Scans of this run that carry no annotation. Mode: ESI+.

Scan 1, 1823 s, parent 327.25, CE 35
mz: 119.982 | rel: 10
mz: 149.127 | rel: 40
mz: 150.994 | rel: 14
mz: 174.181 | rel: 19
mz: 175.048 | rel: 17
mz: 177.127 | rel: 46
mz: 189.146 | rel: 25
mz: 191.085 | rel: 1000
mz: 193.178 | rel: 25
mz: 203.096 | rel: 50
mz: 213.039 | rel: 11
mz: 229.093 | rel: 12
mz: 230.068 | rel: 22
mz: 250.978 | rel: 41
mz: 309.146 | rel: 10
mz: 310.223 | rel: 10
mz: 318.339 | rel: 20

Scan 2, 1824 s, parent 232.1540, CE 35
mz: 84.942 | rel: 289
mz: 85.879 | rel: 86
mz: 89.951 | rel: 11
mz: 156.106 | rel: 11
mz: 172.933 | rel: 310
mz: 173.978 | rel: 1000
mz: 191.881 | rel: 113
mz: 209.927 | rel: 11
mz: 214.892 | rel: 45
mz: 217.936 | rel: 14

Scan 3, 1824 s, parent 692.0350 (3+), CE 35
mz: 342.209 | rel: 105
mz: 413.194 | rel: 134
mz: 431.101 | rel: 54
mz: 576.746 | rel: 45
mz: 663.420 | rel: 53
mz: 684.134 | rel: 81
mz: 822.792 | rel: 1000
mz: 823.636 | rel: 126
mz: 1840.280 | rel: 440
mz: 1889.037 | rel: 95
mz: 1906.676 | rel: 344
mz: 1937.285 | rel: 121
mz: 1967.177 | rel: 459
mz: 1976.808 | rel: 229
mz: 1987.037 | rel: 61
mz: 1990.335 | rel: 111
mz: 1992.991 | rel: 67
mz: 1994.291 | rel: 134

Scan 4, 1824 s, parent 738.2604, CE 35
mz: 423.984 | rel: 141
mz: 426.344 | rel: 85
mz: 460.143 | rel: 43
mz: 518.335 | rel: 49
mz: 553.999 | rel: 110
mz: 572.055 | rel: 67
mz: 589.287 | rel: 1000
mz: 609.295 | rel: 189
mz: 631.195 | rel: 116
mz: 634.237 | rel: 241
mz: 642.508 | rel: 152
mz: 673.020 | rel: 112
mz: 683.190 | rel: 33
mz: 689.266 | rel: 185
mz: 691.825 | rel: 68
mz: 702.301 | rel: 425
mz: 720.278 | rel: 465
mz: 729.745 | rel: 100

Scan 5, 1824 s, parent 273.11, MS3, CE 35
mz: 170.106 | rel: 13
mz: 206.159 | rel: 70
mz: 227.090 | rel: 22
mz: 229.172 | rel: 148
mz: 245.201 | rel: 1000
mz: 255.094 | rel: 122

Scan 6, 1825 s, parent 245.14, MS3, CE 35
mz: 168.901 | rel: 13
mz: 174.103 | rel: 454
mz: 186.187 | rel: 34
mz: 214.202 | rel: 16
mz: 227.129 | rel: 1000
mz: 228.161 | rel: 590

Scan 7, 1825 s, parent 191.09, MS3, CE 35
mz: 84.003 | rel: 984
mz: 96.067 | rel: 16
mz: 98.024 | rel: 40
mz: 108.116 | rel: 45
mz: 119.960 | rel: 91
mz: 122.063 | rel: 301
mz: 148.027 | rel: 364
mz: 160.058 | rel: 25
mz: 174.040 | rel: 1000

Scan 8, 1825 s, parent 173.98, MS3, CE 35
mz: 84.862 | rel: 1000
mz: 85.947 | rel: 646
mz: 155.890 | rel: 153

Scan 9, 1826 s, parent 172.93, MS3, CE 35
mz: 70.941 | rel: 70
mz: 84.894 | rel: 1000
mz: 154.711 | rel: 39

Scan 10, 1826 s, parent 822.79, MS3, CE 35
mz: 408.177 | rel: 118
mz: 479.411 | rel: 311
mz: 480.307 | rel: 130
mz: 499.549 | rel: 140
mz: 572.588 | rel: 226
mz: 575.474 | rel: 125
mz: 665.612 | rel: 153
mz: 675.059 | rel: 125
mz: 681.917 | rel: 183
mz: 703.266 | rel: 1000
mz: 705.135 | rel: 169
mz: 738.664 | rel: 214
mz: 749.837 | rel: 895
mz: 750.555 | rel: 352
mz: 758.618 | rel: 256
mz: 774.622 | rel: 169
mz: 813.213 | rel: 192
mz: 814.763 | rel: 513

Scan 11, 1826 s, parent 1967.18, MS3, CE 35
mz: 1592.469 | rel: 18
mz: 1684.590 | rel: 14
mz: 1832.844 | rel: 12
mz: 1846.865 | rel: 893
mz: 1852.557 | rel: 22
mz: 1863.031 | rel: 59
mz: 1877.802 | rel: 20
mz: 1887.209 | rel: 51
mz: 1914.022 | rel: 65
mz: 1922.139 | rel: 10
mz: 1925.051 | rel: 88
mz: 1944.945 | rel: 16
mz: 1948.283 | rel: 1000
mz: 1955.997 | rel: 242
mz: 1956.937 | rel: 47
mz: 1958.045 | rel: 43

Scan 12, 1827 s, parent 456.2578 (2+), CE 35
mz: 213.194 | rel: 69
mz: 254.167 | rel: 379
mz: 255.291 | rel: 25
mz: 310.216 | rel: 223
mz: 350.427 | rel: 326
mz: 398.969 | rel: 1000
mz: 407.361 | rel: 147
mz: 447.495 | rel: 110
mz: 490.489 | rel: 25
mz: 505.376 | rel: 214
mz: 506.401 | rel: 36
mz: 528.218 | rel: 27
mz: 602.430 | rel: 420
mz: 603.449 | rel: 99
mz: 658.433 | rel: 672
mz: 659.445 | rel: 161
mz: 699.472 | rel: 229
mz: 700.492 | rel: 75

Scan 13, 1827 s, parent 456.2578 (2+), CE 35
mz: 254.241 | rel: 353
mz: 255.159 | rel: 52
mz: 310.265 | rel: 219
mz: 311.225 | rel: 47
mz: 350.421 | rel: 274
mz: 398.966 | rel: 1000
mz: 399.932 | rel: 86
mz: 407.315 | rel: 155
mz: 447.272 | rel: 78
mz: 505.448 | rel: 199
mz: 528.289 | rel: 52
mz: 602.424 | rel: 390
mz: 603.450 | rel: 107
mz: 658.419 | rel: 674
mz: 659.436 | rel: 188
mz: 660.374 | rel: 62
mz: 699.442 | rel: 219
mz: 700.569 | rel: 82

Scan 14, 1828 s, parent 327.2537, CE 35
mz: 149.121 | rel: 18
mz: 153.111 | rel: 11
mz: 177.055 | rel: 33
mz: 189.145 | rel: 10
mz: 191.144 | rel: 1000
mz: 193.161 | rel: 22
mz: 201.071 | rel: 10
mz: 203.081 | rel: 42
mz: 230.152 | rel: 27
mz: 233.076 | rel: 23
mz: 250.839 | rel: 12
mz: 256.310 | rel: 33

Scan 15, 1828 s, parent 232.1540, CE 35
mz: 84.953 | rel: 251
mz: 144.084 | rel: 11
mz: 145.035 | rel: 27
mz: 172.977 | rel: 343
mz: 173.955 | rel: 1000
mz: 191.818 | rel: 44
mz: 204.969 | rel: 13
mz: 215.079 | rel: 60
mz: 224.132 | rel: 32

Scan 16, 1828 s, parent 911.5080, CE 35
mz: 477.363 | rel: 48
mz: 561.292 | rel: 46
mz: 602.453 | rel: 72
mz: 658.471 | rel: 208
mz: 700.269 | rel: 41
mz: 755.566 | rel: 313
mz: 779.717 | rel: 36
mz: 780.377 | rel: 57
mz: 796.453 | rel: 86
mz: 797.670 | rel: 49
mz: 814.635 | rel: 570
mz: 815.605 | rel: 74
mz: 851.898 | rel: 57
mz: 867.278 | rel: 39
mz: 876.594 | rel: 73
mz: 893.682 | rel: 830
mz: 894.600 | rel: 1000
mz: 895.580 | rel: 43

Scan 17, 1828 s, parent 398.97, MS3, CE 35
mz: 195.260 | rel: 52
mz: 224.778 | rel: 48
mz: 253.142 | rel: 42
mz: 272.263 | rel: 107
mz: 301.793 | rel: 876
mz: 334.347 | rel: 18
mz: 341.756 | rel: 31
mz: 342.822 | rel: 22
mz: 349.231 | rel: 43
mz: 350.463 | rel: 1000
mz: 351.390 | rel: 25
mz: 376.929 | rel: 55
mz: 377.720 | rel: 99
mz: 378.412 | rel: 51
mz: 384.710 | rel: 94
mz: 385.375 | rel: 84
mz: 389.323 | rel: 15
mz: 390.340 | rel: 25

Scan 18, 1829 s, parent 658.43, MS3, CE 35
mz: 213.040 | rel: 86
mz: 234.372 | rel: 76
mz: 252.095 | rel: 38
mz: 310.158 | rel: 1000
mz: 311.033 | rel: 31
mz: 349.392 | rel: 280
mz: 350.457 | rel: 19
mz: 407.255 | rel: 373
mz: 446.400 | rel: 252
mz: 464.298 | rel: 425
mz: 515.378 | rel: 18
mz: 527.468 | rel: 31
mz: 543.228 | rel: 155
mz: 561.364 | rel: 509
mz: 562.711 | rel: 21
mz: 571.333 | rel: 623
mz: 612.352 | rel: 52
mz: 640.334 | rel: 128

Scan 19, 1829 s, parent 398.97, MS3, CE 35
mz: 155.104 | rel: 27
mz: 195.143 | rel: 62
mz: 195.789 | rel: 23
mz: 212.034 | rel: 27
mz: 224.675 | rel: 173
mz: 271.981 | rel: 108
mz: 301.789 | rel: 828
mz: 305.266 | rel: 17
mz: 309.394 | rel: 50
mz: 320.909 | rel: 56
mz: 349.171 | rel: 43
mz: 350.402 | rel: 1000
mz: 351.381 | rel: 77
mz: 352.500 | rel: 50
mz: 361.174 | rel: 23
mz: 368.449 | rel: 23
mz: 377.626 | rel: 36
mz: 384.961 | rel: 76

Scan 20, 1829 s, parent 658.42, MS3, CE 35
mz: 195.074 | rel: 62
mz: 213.206 | rel: 254
mz: 252.135 | rel: 19
mz: 310.286 | rel: 652
mz: 349.275 | rel: 302
mz: 367.564 | rel: 51
mz: 407.382 | rel: 315
mz: 446.463 | rel: 179
mz: 464.242 | rel: 247
mz: 465.115 | rel: 16
mz: 515.366 | rel: 135
mz: 543.673 | rel: 16
mz: 561.286 | rel: 762
mz: 571.413 | rel: 1000
mz: 572.141 | rel: 31
mz: 640.604 | rel: 51
mz: 641.375 | rel: 47

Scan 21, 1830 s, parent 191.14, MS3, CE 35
mz: 83.912 | rel: 1000
mz: 97.917 | rel: 98
mz: 107.903 | rel: 47
mz: 109.979 | rel: 75
mz: 120.144 | rel: 12
mz: 122.078 | rel: 292
mz: 134.167 | rel: 20
mz: 148.113 | rel: 373
mz: 174.105 | rel: 854

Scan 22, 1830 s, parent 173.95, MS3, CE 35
mz: 70.862 | rel: 44
mz: 71.995 | rel: 20
mz: 84.922 | rel: 1000
mz: 85.867 | rel: 801
mz: 155.355 | rel: 23
mz: 155.962 | rel: 136

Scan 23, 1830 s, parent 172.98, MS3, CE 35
mz: 84.901 | rel: 1000
mz: 154.466 | rel: 157

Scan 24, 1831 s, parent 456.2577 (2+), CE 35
mz: 213.128 | rel: 62
mz: 254.213 | rel: 297
mz: 301.984 | rel: 36
mz: 310.165 | rel: 197
mz: 311.308 | rel: 29
mz: 350.373 | rel: 261
mz: 398.893 | rel: 1000
mz: 407.260 | rel: 132
mz: 447.475 | rel: 91
mz: 505.405 | rel: 193
mz: 506.563 | rel: 31
mz: 528.114 | rel: 28
mz: 602.398 | rel: 445
mz: 603.550 | rel: 111
mz: 658.415 | rel: 674
mz: 659.460 | rel: 186
mz: 699.495 | rel: 218
mz: 700.519 | rel: 85

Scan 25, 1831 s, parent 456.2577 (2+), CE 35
mz: 213.140 | rel: 36
mz: 254.156 | rel: 324
mz: 310.157 | rel: 232
mz: 311.257 | rel: 36
mz: 350.373 | rel: 253
mz: 398.936 | rel: 1000
mz: 399.888 | rel: 80
mz: 407.279 | rel: 113
mz: 408.357 | rel: 35
mz: 447.398 | rel: 60
mz: 505.298 | rel: 197
mz: 506.462 | rel: 49
mz: 602.406 | rel: 401
mz: 603.469 | rel: 104
mz: 658.343 | rel: 653
mz: 659.458 | rel: 177
mz: 699.475 | rel: 161
mz: 700.529 | rel: 79

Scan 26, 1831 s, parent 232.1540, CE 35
mz: 84.894 | rel: 336
mz: 85.934 | rel: 142
mz: 144.169 | rel: 24
mz: 145.103 | rel: 33
mz: 172.931 | rel: 457
mz: 174.029 | rel: 1000
mz: 191.805 | rel: 39
mz: 209.753 | rel: 16
mz: 215.008 | rel: 39

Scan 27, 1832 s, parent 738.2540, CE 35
mz: 331.110 | rel: 88
mz: 345.276 | rel: 20
mz: 407.095 | rel: 27
mz: 424.247 | rel: 21
mz: 442.132 | rel: 130
mz: 460.104 | rel: 26
mz: 531.106 | rel: 27
mz: 553.052 | rel: 51
mz: 557.554 | rel: 49
mz: 571.373 | rel: 39
mz: 589.280 | rel: 1000
mz: 609.252 | rel: 232
mz: 660.520 | rel: 55
mz: 699.980 | rel: 46
mz: 702.367 | rel: 175
mz: 713.969 | rel: 279
mz: 720.088 | rel: 348
mz: 730.011 | rel: 34

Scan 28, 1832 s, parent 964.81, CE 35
mz: 310.378 | rel: 113
mz: 809.394 | rel: 987
mz: 892.213 | rel: 1000
mz: 928.030 | rel: 619
mz: 946.616 | rel: 102
mz: 947.412 | rel: 473
mz: 955.464 | rel: 367

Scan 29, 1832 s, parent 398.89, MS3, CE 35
mz: 151.179 | rel: 19
mz: 154.824 | rel: 39
mz: 155.942 | rel: 22
mz: 194.952 | rel: 94
mz: 224.110 | rel: 42
mz: 224.711 | rel: 234
mz: 253.039 | rel: 37
mz: 254.228 | rel: 76
mz: 272.197 | rel: 173
mz: 280.668 | rel: 54
mz: 301.759 | rel: 995
mz: 312.699 | rel: 17
mz: 350.233 | rel: 1000
mz: 351.004 | rel: 347
mz: 369.413 | rel: 77
mz: 378.137 | rel: 128
mz: 384.814 | rel: 273
mz: 390.360 | rel: 21

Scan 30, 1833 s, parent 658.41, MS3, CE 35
mz: 195.180 | rel: 21
mz: 213.270 | rel: 238
mz: 234.427 | rel: 27
mz: 252.288 | rel: 111
mz: 310.229 | rel: 976
mz: 349.215 | rel: 134
mz: 367.470 | rel: 17
mz: 407.413 | rel: 512
mz: 428.400 | rel: 35
mz: 446.345 | rel: 204
mz: 464.202 | rel: 306
mz: 543.645 | rel: 63
mz: 561.390 | rel: 1000
mz: 571.349 | rel: 904
mz: 640.350 | rel: 36

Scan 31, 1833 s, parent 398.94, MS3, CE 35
mz: 126.022 | rel: 51
mz: 155.007 | rel: 45
mz: 194.996 | rel: 99
mz: 212.348 | rel: 106
mz: 224.802 | rel: 233
mz: 252.022 | rel: 36
mz: 272.021 | rel: 95
mz: 272.626 | rel: 45
mz: 280.768 | rel: 30
mz: 301.750 | rel: 790
mz: 302.361 | rel: 59
mz: 322.318 | rel: 40
mz: 330.040 | rel: 47
mz: 350.382 | rel: 1000
mz: 351.230 | rel: 51
mz: 369.061 | rel: 114
mz: 377.959 | rel: 161
mz: 384.892 | rel: 344

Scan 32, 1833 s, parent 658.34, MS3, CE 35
mz: 195.010 | rel: 46
mz: 213.030 | rel: 246
mz: 251.803 | rel: 62
mz: 310.279 | rel: 505
mz: 349.248 | rel: 225
mz: 389.269 | rel: 60
mz: 407.313 | rel: 293
mz: 428.506 | rel: 36
mz: 446.401 | rel: 98
mz: 464.219 | rel: 312
mz: 474.272 | rel: 40
mz: 525.472 | rel: 36
mz: 543.666 | rel: 97
mz: 561.328 | rel: 1000
mz: 571.409 | rel: 915
mz: 622.144 | rel: 52
mz: 640.553 | rel: 26
mz: 641.323 | rel: 75

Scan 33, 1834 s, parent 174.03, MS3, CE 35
mz: 84.890 | rel: 1000
mz: 85.945 | rel: 969
mz: 155.243 | rel: 31
mz: 155.874 | rel: 239

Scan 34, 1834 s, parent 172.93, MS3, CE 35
mz: 84.979 | rel: 1000
mz: 154.909 | rel: 345

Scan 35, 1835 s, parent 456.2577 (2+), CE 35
mz: 195.165 | rel: 22
mz: 213.085 | rel: 25
mz: 254.127 | rel: 442
mz: 255.316 | rel: 20
mz: 310.210 | rel: 257
mz: 350.448 | rel: 267
mz: 398.914 | rel: 1000
mz: 407.229 | rel: 90
mz: 443.482 | rel: 20
mz: 447.595 | rel: 101
mz: 505.351 | rel: 173
mz: 506.308 | rel: 55
mz: 602.390 | rel: 348
mz: 603.526 | rel: 125
mz: 658.457 | rel: 596
mz: 659.397 | rel: 171
mz: 699.459 | rel: 212
mz: 700.675 | rel: 38

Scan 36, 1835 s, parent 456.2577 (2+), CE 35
mz: 213.092 | rel: 55
mz: 254.182 | rel: 389
mz: 255.235 | rel: 56
mz: 310.244 | rel: 236
mz: 350.391 | rel: 227
mz: 398.942 | rel: 1000
mz: 399.882 | rel: 38
mz: 407.327 | rel: 103
mz: 447.508 | rel: 103
mz: 505.350 | rel: 159
mz: 506.420 | rel: 56
mz: 528.240 | rel: 54
mz: 602.425 | rel: 418
mz: 603.454 | rel: 83
mz: 658.445 | rel: 711
mz: 659.459 | rel: 245
mz: 699.492 | rel: 185
mz: 700.432 | rel: 86

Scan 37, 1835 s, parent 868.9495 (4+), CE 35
mz: 774.815 | rel: 51
mz: 814.626 | rel: 26
mz: 818.926 | rel: 25
mz: 823.543 | rel: 1000
mz: 847.618 | rel: 24
mz: 1013.268 | rel: 31
mz: 1064.890 | rel: 67
mz: 1065.668 | rel: 68
mz: 1097.352 | rel: 296
mz: 1098.104 | rel: 103
mz: 1822.242 | rel: 120
mz: 1934.052 | rel: 32
mz: 1954.211 | rel: 37
mz: 1957.619 | rel: 46
mz: 1973.130 | rel: 57
mz: 1977.318 | rel: 135
mz: 1987.715 | rel: 46
mz: 1998.831 | rel: 125

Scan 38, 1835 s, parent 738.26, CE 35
mz: 442.044 | rel: 59
mz: 460.054 | rel: 182
mz: 471.338 | rel: 55
mz: 571.245 | rel: 40
mz: 589.247 | rel: 1000
mz: 604.588 | rel: 36
mz: 609.395 | rel: 236
mz: 639.984 | rel: 44
mz: 655.164 | rel: 58
mz: 671.404 | rel: 103
mz: 702.188 | rel: 94
mz: 704.906 | rel: 65
mz: 717.886 | rel: 70
mz: 718.563 | rel: 126
mz: 720.202 | rel: 304
mz: 721.073 | rel: 52
mz: 722.195 | rel: 65
mz: 728.940 | rel: 37

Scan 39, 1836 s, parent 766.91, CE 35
mz: 551.363 | rel: 260
mz: 605.234 | rel: 366
mz: 616.506 | rel: 359
mz: 623.016 | rel: 440
mz: 654.119 | rel: 717
mz: 655.080 | rel: 255
mz: 665.612 | rel: 347
mz: 685.442 | rel: 449
mz: 689.851 | rel: 1000
mz: 707.096 | rel: 774
mz: 713.758 | rel: 928
mz: 714.574 | rel: 744
mz: 731.703 | rel: 741
mz: 737.500 | rel: 525
mz: 739.025 | rel: 443
mz: 742.729 | rel: 253
mz: 743.647 | rel: 323
mz: 757.477 | rel: 276

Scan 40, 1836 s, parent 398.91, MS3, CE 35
mz: 150.947 | rel: 94
mz: 154.753 | rel: 79
mz: 194.789 | rel: 94
mz: 224.584 | rel: 147
mz: 253.331 | rel: 138
mz: 272.078 | rel: 88
mz: 278.253 | rel: 44
mz: 301.655 | rel: 994
mz: 302.365 | rel: 392
mz: 349.202 | rel: 47
mz: 350.407 | rel: 1000
mz: 351.604 | rel: 41
mz: 352.776 | rel: 126
mz: 376.979 | rel: 56
mz: 378.404 | rel: 49
mz: 382.521 | rel: 41
mz: 385.492 | rel: 128
mz: 389.629 | rel: 115

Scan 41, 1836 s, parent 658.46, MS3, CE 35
mz: 213.206 | rel: 508
mz: 250.932 | rel: 71
mz: 310.203 | rel: 1000
mz: 349.240 | rel: 228
mz: 371.049 | rel: 25
mz: 407.365 | rel: 839
mz: 408.416 | rel: 35
mz: 428.275 | rel: 30
mz: 446.545 | rel: 130
mz: 447.590 | rel: 245
mz: 464.169 | rel: 568
mz: 465.484 | rel: 51
mz: 504.620 | rel: 56
mz: 515.429 | rel: 85
mz: 543.344 | rel: 272
mz: 561.492 | rel: 603
mz: 571.248 | rel: 574
mz: 640.649 | rel: 121

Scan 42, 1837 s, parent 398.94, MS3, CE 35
mz: 223.716 | rel: 107
mz: 224.671 | rel: 283
mz: 280.776 | rel: 193
mz: 288.204 | rel: 34
mz: 301.876 | rel: 1000
mz: 309.155 | rel: 28
mz: 320.772 | rel: 21
mz: 341.180 | rel: 19
mz: 349.157 | rel: 130
mz: 350.266 | rel: 670
mz: 350.956 | rel: 500
mz: 369.403 | rel: 80
mz: 377.638 | rel: 87
mz: 378.435 | rel: 94
mz: 385.370 | rel: 65
mz: 389.689 | rel: 82

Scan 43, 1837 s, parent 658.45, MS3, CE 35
mz: 212.577 | rel: 76
mz: 213.190 | rel: 132
mz: 224.086 | rel: 49
mz: 252.161 | rel: 138
mz: 310.200 | rel: 1000
mz: 311.318 | rel: 87
mz: 321.317 | rel: 93
mz: 349.267 | rel: 358
mz: 407.327 | rel: 488
mz: 446.273 | rel: 387
mz: 464.394 | rel: 180
mz: 525.521 | rel: 65
mz: 543.638 | rel: 88
mz: 561.437 | rel: 686
mz: 562.337 | rel: 36
mz: 571.435 | rel: 415
mz: 572.576 | rel: 69
mz: 640.191 | rel: 92

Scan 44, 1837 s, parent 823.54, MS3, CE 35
mz: 438.183 | rel: 45
mz: 495.337 | rel: 23
mz: 497.151 | rel: 13
mz: 575.575 | rel: 13
mz: 576.460 | rel: 11
mz: 711.959 | rel: 12
mz: 713.786 | rel: 65
mz: 715.830 | rel: 11
mz: 770.261 | rel: 57
mz: 771.104 | rel: 103
mz: 774.803 | rel: 1000
mz: 775.546 | rel: 62
mz: 778.092 | rel: 13
mz: 799.173 | rel: 450
mz: 800.225 | rel: 42
mz: 805.859 | rel: 94
mz: 814.274 | rel: 77

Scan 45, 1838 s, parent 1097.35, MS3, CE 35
mz: 478.074 | rel: 34
mz: 575.531 | rel: 78
mz: 712.075 | rel: 44
mz: 860.583 | rel: 34
mz: 897.587 | rel: 52
mz: 906.384 | rel: 202
mz: 978.012 | rel: 130
mz: 990.316 | rel: 104
mz: 998.658 | rel: 180
mz: 999.653 | rel: 90
mz: 1007.032 | rel: 252
mz: 1027.205 | rel: 924
mz: 1032.703 | rel: 1000
mz: 1035.370 | rel: 105
mz: 1058.952 | rel: 149
mz: 1059.594 | rel: 174
mz: 1064.969 | rel: 618
mz: 1085.975 | rel: 263

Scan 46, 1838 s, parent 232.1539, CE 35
mz: 84.936 | rel: 316
mz: 144.142 | rel: 41
mz: 154.846 | rel: 17
mz: 172.960 | rel: 1000

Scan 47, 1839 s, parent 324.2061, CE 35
mz: 212.168 | rel: 26
mz: 268.154 | rel: 1000

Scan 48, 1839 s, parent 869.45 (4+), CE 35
mz: 774.728 | rel: 42
mz: 823.407 | rel: 1000
mz: 1032.321 | rel: 26
mz: 1033.084 | rel: 44
mz: 1065.111 | rel: 144
mz: 1096.786 | rel: 32
mz: 1097.495 | rel: 557
mz: 1824.580 | rel: 51
mz: 1887.328 | rel: 27
mz: 1927.412 | rel: 63
mz: 1931.100 | rel: 82
mz: 1939.585 | rel: 113
mz: 1963.182 | rel: 116
mz: 1974.871 | rel: 83
mz: 1979.682 | rel: 47
mz: 1988.749 | rel: 40
mz: 1991.345 | rel: 68
mz: 1996.377 | rel: 26

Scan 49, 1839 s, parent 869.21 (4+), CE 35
mz: 819.415 | rel: 19
mz: 823.308 | rel: 1000
mz: 824.077 | rel: 20
mz: 847.800 | rel: 35
mz: 1013.038 | rel: 34
mz: 1032.673 | rel: 28
mz: 1065.134 | rel: 151
mz: 1097.375 | rel: 560
mz: 1743.691 | rel: 56
mz: 1875.299 | rel: 29
mz: 1945.769 | rel: 57
mz: 1956.143 | rel: 19
mz: 1962.928 | rel: 61
mz: 1964.177 | rel: 46
mz: 1969.949 | rel: 138
mz: 1978.755 | rel: 459
mz: 1989.930 | rel: 18
mz: 1999.292 | rel: 48

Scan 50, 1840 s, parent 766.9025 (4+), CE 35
mz: 689.918 | rel: 76
mz: 714.465 | rel: 52
mz: 743.090 | rel: 104
mz: 886.798 | rel: 50
mz: 918.905 | rel: 65
mz: 951.654 | rel: 53
mz: 957.849 | rel: 153
mz: 1856.108 | rel: 106
mz: 1861.374 | rel: 50
mz: 1893.871 | rel: 42
mz: 1907.790 | rel: 52
mz: 1911.645 | rel: 37
mz: 1928.708 | rel: 36
mz: 1972.484 | rel: 287
mz: 1975.500 | rel: 1000
mz: 1990.829 | rel: 48
mz: 1993.468 | rel: 43
mz: 1999.939 | rel: 117

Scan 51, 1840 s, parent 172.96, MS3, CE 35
mz: 70.889 | rel: 17
mz: 84.920 | rel: 1000
mz: 154.799 | rel: 120

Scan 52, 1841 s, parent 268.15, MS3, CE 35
mz: 184.159 | rel: 14
mz: 212.036 | rel: 1000
mz: 252.162 | rel: 52

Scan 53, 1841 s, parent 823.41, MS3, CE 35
mz: 341.033 | rel: 173
mz: 438.459 | rel: 72
mz: 575.289 | rel: 45
mz: 601.461 | rel: 165
mz: 665.537 | rel: 71
mz: 690.485 | rel: 91
mz: 731.984 | rel: 318
mz: 738.033 | rel: 421
mz: 770.280 | rel: 442
mz: 774.755 | rel: 1000
mz: 775.462 | rel: 137
mz: 776.141 | rel: 245
mz: 798.980 | rel: 373
mz: 801.152 | rel: 202

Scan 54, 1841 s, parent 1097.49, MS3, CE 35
mz: 575.160 | rel: 96
mz: 720.470 | rel: 62
mz: 808.146 | rel: 166
mz: 906.094 | rel: 272
mz: 937.423 | rel: 184
mz: 961.857 | rel: 188
mz: 973.766 | rel: 70
mz: 1000.306 | rel: 205
mz: 1022.139 | rel: 76
mz: 1026.877 | rel: 761
mz: 1027.654 | rel: 63
mz: 1032.520 | rel: 1000
mz: 1033.246 | rel: 307
mz: 1055.422 | rel: 254
mz: 1059.326 | rel: 430
mz: 1065.368 | rel: 189
mz: 1071.685 | rel: 205
mz: 1085.949 | rel: 210

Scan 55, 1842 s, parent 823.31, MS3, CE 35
mz: 304.047 | rel: 29
mz: 438.367 | rel: 63
mz: 601.589 | rel: 80
mz: 661.220 | rel: 38
mz: 665.331 | rel: 35
mz: 689.730 | rel: 108
mz: 738.126 | rel: 181
mz: 759.391 | rel: 37
mz: 770.290 | rel: 177
mz: 774.678 | rel: 1000
mz: 775.451 | rel: 67
mz: 781.454 | rel: 24
mz: 783.241 | rel: 107
mz: 794.398 | rel: 83
mz: 798.998 | rel: 277
mz: 799.894 | rel: 109
mz: 804.891 | rel: 26
mz: 815.565 | rel: 74

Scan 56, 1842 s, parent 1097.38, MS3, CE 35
mz: 355.404 | rel: 35
mz: 566.168 | rel: 53
mz: 840.550 | rel: 21
mz: 886.139 | rel: 133
mz: 906.172 | rel: 452
mz: 962.690 | rel: 68
mz: 995.030 | rel: 158
mz: 1012.859 | rel: 243
mz: 1026.974 | rel: 541
mz: 1032.533 | rel: 624
mz: 1039.424 | rel: 55
mz: 1054.332 | rel: 60
mz: 1059.748 | rel: 338
mz: 1065.110 | rel: 1000
mz: 1077.558 | rel: 52
mz: 1082.545 | rel: 180

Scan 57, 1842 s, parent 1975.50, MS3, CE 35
mz: 1596.088 | rel: 30
mz: 1793.101 | rel: 183
mz: 1824.557 | rel: 48
mz: 1877.625 | rel: 28
mz: 1883.125 | rel: 60
mz: 1908.470 | rel: 1000
mz: 1909.648 | rel: 50
mz: 1910.408 | rel: 19
mz: 1911.824 | rel: 33
mz: 1916.729 | rel: 36
mz: 1923.503 | rel: 42
mz: 1941.084 | rel: 38
mz: 1942.097 | rel: 18
mz: 1947.820 | rel: 84
mz: 1949.504 | rel: 154
mz: 1950.716 | rel: 102
mz: 1957.034 | rel: 66
mz: 1962.276 | rel: 80

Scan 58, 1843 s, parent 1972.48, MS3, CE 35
mz: 1863.372 | rel: 46
mz: 1873.468 | rel: 18
mz: 1874.536 | rel: 34
mz: 1878.740 | rel: 29
mz: 1883.878 | rel: 42
mz: 1890.588 | rel: 20
mz: 1904.578 | rel: 51
mz: 1915.460 | rel: 18
mz: 1921.832 | rel: 175
mz: 1923.790 | rel: 16
mz: 1940.542 | rel: 66
mz: 1942.020 | rel: 38
mz: 1952.687 | rel: 31
mz: 1955.899 | rel: 49
mz: 1961.687 | rel: 16
mz: 1967.113 | rel: 1000
mz: 1968.841 | rel: 47
mz: 1970.520 | rel: 24

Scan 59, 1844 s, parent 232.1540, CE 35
mz: 84.938 | rel: 440
mz: 173.025 | rel: 1000
mz: 181.863 | rel: 10

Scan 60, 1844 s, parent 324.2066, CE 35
mz: 212.132 | rel: 32
mz: 268.117 | rel: 1000

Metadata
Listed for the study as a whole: food metagenome, blank sample
MS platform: LTQ-FT (Thermo Fisher Scientific)
Run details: organism: food metagenome; food: Pork sausage Vienna
Study: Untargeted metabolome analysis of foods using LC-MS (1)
